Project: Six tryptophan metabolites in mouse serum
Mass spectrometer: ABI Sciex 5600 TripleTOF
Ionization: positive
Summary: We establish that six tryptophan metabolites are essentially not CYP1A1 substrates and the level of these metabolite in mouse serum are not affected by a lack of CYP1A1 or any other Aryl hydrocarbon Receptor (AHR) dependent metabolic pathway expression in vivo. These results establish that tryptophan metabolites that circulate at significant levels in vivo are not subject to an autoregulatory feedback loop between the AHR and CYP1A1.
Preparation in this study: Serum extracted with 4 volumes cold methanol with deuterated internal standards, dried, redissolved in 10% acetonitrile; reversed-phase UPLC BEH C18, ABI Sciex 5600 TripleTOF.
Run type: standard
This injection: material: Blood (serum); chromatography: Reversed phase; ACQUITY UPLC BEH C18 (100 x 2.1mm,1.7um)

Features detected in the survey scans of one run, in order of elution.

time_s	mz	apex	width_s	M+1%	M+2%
176	113.0597	7.5e1	52	-	-
176	158.1539	7.3e1	40	-	-
176	195.1002	6.1e1	57	-	-
176	54.4972	5.1e1	43	-	-
178	178.1220	2.4e2	12	-	-
178	445.2784	1.6e2	26	-	-
178	181.9265	1.5e2	10	-	-
178	257.0997	1.4e2	19	-	-
178	187.9246	1.4e2	55	-	-
178	429.2498	1.3e2	26	-	-
178	276.1188	1.3e2	12	-	-
178	369.1970	1.2e2	48	-	-
178	361.2373	1.2e2	17	-	-
178	223.9881	1.1e2	36	-	-
178	160.9655	1.1e2	33	-	-
178	475.2890	1.1e2	31	-	-
178	454.3071	1.1e2	24	-	-
178	223.0635	9.4e1	21	-	-
178	125.9631	8.5e1	29	-	-
178	193.9240	7.9e1	26	-	-
178	184.9244	6.8e1	36	-	-
178	73.5319	6.5e1	21	-	-
178	212.0541	5.8e1	12	-	-
181	415.2322	5.2e1	19	-	-
181	181.0842	4.8e1	21	-	-
183	94.0643	2.2e2	12	-	-
183	122.0956	1.5e2	24	-	-
183	83.0597	5.4e1	24	-	-
183	300.1493	4.6e1	14	-	-
185	64.0022	5.8e1	12	-	-
185	396.2644	5.7e1	19	-	-
188	215.0876	1.1e2	24	-	-
188	287.1461	9.0e1	95	-	-
188	355.1124	8.6e1	14	-	-
188	505.3331	8.6e1	52	-	-
188	390.2557	7.9e1	29	-	-
188	183.9296	7.8e1	14	-	-
188	387.1968	7.5e1	17	-	-
188	226.9508	6.3e1	19	-	-
188	214.1164	6.1e1	26	-	-
188	165.0884	6.1e1	24	-	-
190	140.0678	5.8e2	152	-	-
190	182.9841	3.8e2	10	-	-
190	313.9062	2.8e2	10	-	-
190	299.1438	2.4e2	24	-	-
190	547.3377	2.0e2	14	-	-
190	138.9719	1.9e2	10	-	-
190	269.0752	1.7e2	17	-	-
190	210.9314	1.7e2	19	-	-
190	261.1263	1.5e2	19	-	-
190	327.1784	1.4e2	21	-	-
190	253.8384	1.3e2	10	-	-
190	160.9601	1.3e2	26	-	-
190	329.1568	1.2e2	95	-	-
190	307.0814	1.1e2	14	-	-
190	414.2724	1.0e2	40	-	-
190	145.0347	7.7e1	26	-	-
190	219.1738	7.6e1	31	-	-
190	193.1241	7.1e1	26	-	-
190	239.2377	6.0e1	21	-	-
190	231.9122	5.9e1	12	-	-
193	171.0615	8.8e1	29	-	-
193	459.2556	7.8e1	26	-	-
193	296.8633	7.6e1	33	-	-
193	191.9364	6.7e1	52	-	-
193	179.1052	6.3e1	24	-	-
193	272.8776	6.1e1	14	-	-
193	177.0898	5.0e1	26	-	-
195	55.0082	2.8e2	105	-	-
197	313.1619	2.1e2	24	-	-
197	251.1853	1.1e2	50	-	-
197	316.1812	9.8e1	33	-	-
200	213.0745	9.7e1	93	-	-
200	369.1959	8.8e1	17	-	-
200	286.8339	8.4e1	24	-	-
200	315.1466	8.1e1	21	-	-
200	279.1585	7.0e1	19	-	-
200	278.8969	7.0e1	29	-	-
200	91.0536	6.5e1	102	-	-
200	195.1226	6.4e1	17	-	-
200	225.9139	6.0e1	45	-	-
200	230.8895	5.5e1	14	-	-
200	184.9605	5.2e1	21	-	-
200	245.0791	5.0e1	50	-	-
202	393.2985	2.7e2	19	-	-
202	249.1839	2.3e2	21	-	-
202	351.2382	1.6e2	64	-	-
202	425.3128	1.5e2	14	-	-
202	101.9654	1.3e2	10	-	-
202	271.0322	1.0e2	14	-	-
202	216.1286	1.0e2	24	-	-
202	117.9584	8.1e1	21	-	-
202	181.9264	6.7e1	17	-	-
202	125.0952	5.6e1	14	-	-
204	483.3562	1.0e2	24	-	-
204	295.8518	7.3e1	14	-	-
204	297.1073	6.0e1	21	-	-
204	288.9198	6.0e1	29	-	-
207	123.9647	7.8e1	50	-	-
207	164.9192	7.1e1	21	-	-
